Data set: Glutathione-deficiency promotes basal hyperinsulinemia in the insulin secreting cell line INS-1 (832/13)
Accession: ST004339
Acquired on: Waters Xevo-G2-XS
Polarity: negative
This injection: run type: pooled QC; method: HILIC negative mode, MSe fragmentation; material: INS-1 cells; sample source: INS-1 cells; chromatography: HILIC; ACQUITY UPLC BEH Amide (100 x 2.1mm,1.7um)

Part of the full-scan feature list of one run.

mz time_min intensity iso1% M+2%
956.981 5.04 8.0e4 18 11
590.991 5.04 7.8e4 - -
1038.983 5.04 7.6e4 21 -
455.014 5.06 2.3e6 7 -
373.011 5.06 2.2e6 6 1
687.007 5.06 6.1e5 11 3
605.003 5.06 5.8e5 10 3
522.999 5.06 4.3e5 8 2
769.013 5.06 3.2e5 - -
440.998 5.06 2.9e5 8 2
1053.000 5.06 2.8e5 18 7
358.996 5.06 2.2e5 7 2
1135.003 5.06 2.1e5 22 8
537.250 5.06 1.3e5 - -
701.022 5.13 4.4e6 11 3
619.018 5.13 4.2e6 10 2
537.015 5.13 3.4e6 8 -
783.028 5.13 2.3e6 13 3
851.015 5.13 2.2e5 16 5
933.019 5.13 2.0e5 20 6
701.290 5.13 1.8e5 3 -
619.272 5.13 1.5e5 - -
1015.022 5.13 1.5e5 22 7
1097.023 5.13 1.2e5 24 8
1179.030 5.13 9.1e4 30 11
223.020 5.14 2.2e6 - -
947.035 5.14 1.3e6 18 -
469.030 5.16 1.2e7 9 -
305.023 5.16 8.0e6 - -
865.032 5.16 1.6e6 15 4
1029.039 5.16 9.3e5 18 6
1067.015 5.16 6.9e5 20 -
469.248 5.16 6.5e5 2 -
387.226 5.16 6.2e5 12 -
1149.019 5.16 5.3e5 - -
387.386 5.16 2.7e5 10 -
389.030 5.16 1.5e5 - -
307.027 5.16 8.5e4 8 -
1111.042 5.18 6.5e5 21 6
1193.043 5.20 4.7e5 26 8
715.533 5.20 3.1e5 - -
551.464 5.20 3.0e5 - -
551.573 5.20 2.3e5 50 -
469.528 5.20 1.5e5 - -
224.021 5.20 1.0e5 - -
716.804 5.20 9.7e4 - -
715.040 5.21 1.6e7 17 4
551.034 5.21 1.6e7 12 2
633.037 5.21 1.5e7 17 3
797.042 5.21 1.0e7 15 4
879.048 5.21 7.1e6 15 4
961.051 5.21 5.1e6 18 5
1043.053 5.21 4.0e6 18 5
1125.057 5.21 2.3e6 22 6
715.307 5.21 9.8e5 1 -
633.288 5.21 9.6e5 - -
551.269 5.21 8.5e5 3 -
306.027 5.21 5.2e5 - -
797.327 5.21 4.3e5 - -
305.200 5.21 4.0e5 - -
879.345 5.21 2.9e5 - -
469.425 5.21 2.6e5 - -
961.363 5.21 2.1e5 - -
633.615 5.21 2.1e5 29 -
715.656 5.21 2.0e5 35 -
797.561 5.21 1.3e5 - -
1150.021 5.21 1.3e5 30 -
1043.381 5.21 1.2e5 - -
387.026 5.23 1.2e7 8 -
305.340 5.23 1.7e5 - -
985.010 5.25 8.2e5 17 5
903.007 5.25 6.9e5 17 5
141.016 5.26 3.3e6 3 -
821.004 5.26 6.3e5 15 -
739.002 5.26 5.8e5 12 4
656.996 5.26 4.2e5 11 4
574.994 5.26 2.2e5 11 10
1090.980 5.26 7.8e4 25 -
724.982 5.28 1.7e5 14 4
642.981 5.28 1.1e5 14 5
427.016 5.28 8.6e4 10 -
509.019 5.28 8.1e4 13 -
127.001 5.30 2.5e5 - -
358.992 5.30 1.1e5 - -
237.090 5.42 3.5e5 7 -
212.075 5.44 7.1e5 8 -
259.090 5.51 7.1e5 7 1
118.049 5.51 3.9e5 3 1
200.053 5.51 1.3e5 - -
286.061 5.57 2.6e6 7 3
196.028 5.57 1.8e5 - -
124.007 5.57 9.6e4 3 -
172.036 5.59 1.1e5 13 -
367.059 5.59 1.1e5 10 7
195.052 5.64 1.3e6 5 -
216.097 5.67 2.2e5 - -
286.061 5.76 4.4e6 9 4
166.017 5.76 1.4e6 4 3
595.107 5.76 4.4e5 13 -
286.369 5.76 9.5e4 - -
193.063 5.79 1.7e5 6 -
265.083 5.84 3.1e5 10 -
313.113 5.86 4.3e6 10 1
145.061 5.86 3.9e6 6 -
127.051 5.86 1.2e6 - -
128.034 5.86 2.9e5 5 -
109.040 5.86 1.2e5 5 -
230.037 5.86 1.0e5 - -
313.435 5.86 8.8e4 4 -
145.338 5.86 7.8e4 - -
272.086 5.91 9.4e4 - -
299.096 5.93 1.2e5 9 -
322.113 5.95 1.2e5 11 -
154.060 5.96 1.2e5 6 -
358.123 5.96 8.2e4 14 3
122.072 6.00 1.6e5 6 -
316.116 6.04 1.9e6 7 1
302.099 6.04 3.7e5 - -
256.096 6.04 2.3e5 - -
428.108 6.04 1.6e5 - -
171.006 6.04 1.2e5 - -
272.086 6.04 1.2e5 - -
423.165 6.04 9.5e4 14 -
361.136 6.04 8.2e4 - -
78.957 6.04 8.1e4 - -
242.079 6.06 2.3e6 13 2
280.105 6.06 1.2e6 9 -
160.059 6.06 4.3e5 - -
195.051 6.06 7.6e4 - -
343.124 6.11 2.2e5 10 2
179.054 6.16 3.1e5 - -
378.149 6.18 1.1e5 - -
214.049 6.20 4.2e6 5 1
214.315 6.20 1.1e5 - -
451.087 6.21 7.4e5 8 2
688.125 6.21 1.1e5 - -
568.205 6.30 1.4e5 7 -
567.200 6.30 7.7e4 - -
413.171 6.32 4.7e5 - -
416.144 6.32 2.8e5 - -
412.165 6.32 2.4e5 - -
353.150 6.32 2.3e5 2 -
389.126 6.32 1.5e5 - -
145.061 6.32 1.5e5 - -
415.142 6.32 1.4e5 - -
591.247 6.32 1.3e5 12 -
352.146 6.32 1.2e5 - -
217.082 6.32 1.2e5 - -
499.216 6.32 1.1e5 - -
590.241 6.32 1.0e5 - -
399.154 6.32 9.1e4 - -
266.087 6.33 1.9e5 - -
146.047 6.39 4.5e6 8 1
128.034 6.39 2.2e6 4 -
445.157 6.39 1.4e6 12 -
102.055 6.39 7.8e5 3 -
315.083 6.39 3.1e5 - -
188.057 6.39 2.6e5 - -
237.090 6.39 1.1e5 - -
264.110 6.39 1.1e5 - -
170.046 6.39 8.8e4 - -
380.059 6.39 8.3e4 13 10
307.116 6.40 2.1e6 - -
187.071 6.40 8.5e5 - -
174.040 6.40 9.1e4 6 -
180.086 6.40 9.0e4 - -
132.029 6.47 2.6e6 - -
261.071 6.47 3.2e5 8 -
88.039 6.47 2.1e5 - -
287.049 6.47 2.0e5 - -
294.082 6.47 8.5e4 12 -
531.240 6.47 7.9e4 22 -
562.091 6.49 1.1e5 19 10
243.061 6.49 9.9e4 - -
387.045 6.51 1.3e5 16 -
133.014 6.55 8.1e5 - -
376.102 6.57 1.4e6 9 2
115.002 6.57 2.2e5 3 1
308.100 6.69 1.1e6 9 1
290.089 6.69 1.4e5 10 -
146.045 6.69 9.3e4 5 -
294.082 6.88 1.4e5 10 -
346.056 6.90 2.5e5 9 -
463.174 6.95 1.9e5 14 3
440.132 6.96 8.0e5 17 -
424.047 6.98 1.2e5 - -
96.960 7.00 2.7e6 - -
540.054 7.00 1.5e6 10 2
194.926 7.00 4.8e5 - -
174.936 7.00 2.8e5 - -
558.064 7.00 2.7e5 13 -
638.021 7.00 9.6e4 - -
98.956 7.02 1.3e5 - -
302.534 7.04 2.3e5 4 -
606.078 7.06 9.1e6 45 10
606.318 7.06 1.6e6 - -
300.039 7.06 1.2e6 7 -
402.992 7.06 9.0e5 6 -
684.051 7.06 4.6e5 17 6
606.640 7.06 3.6e5 - -
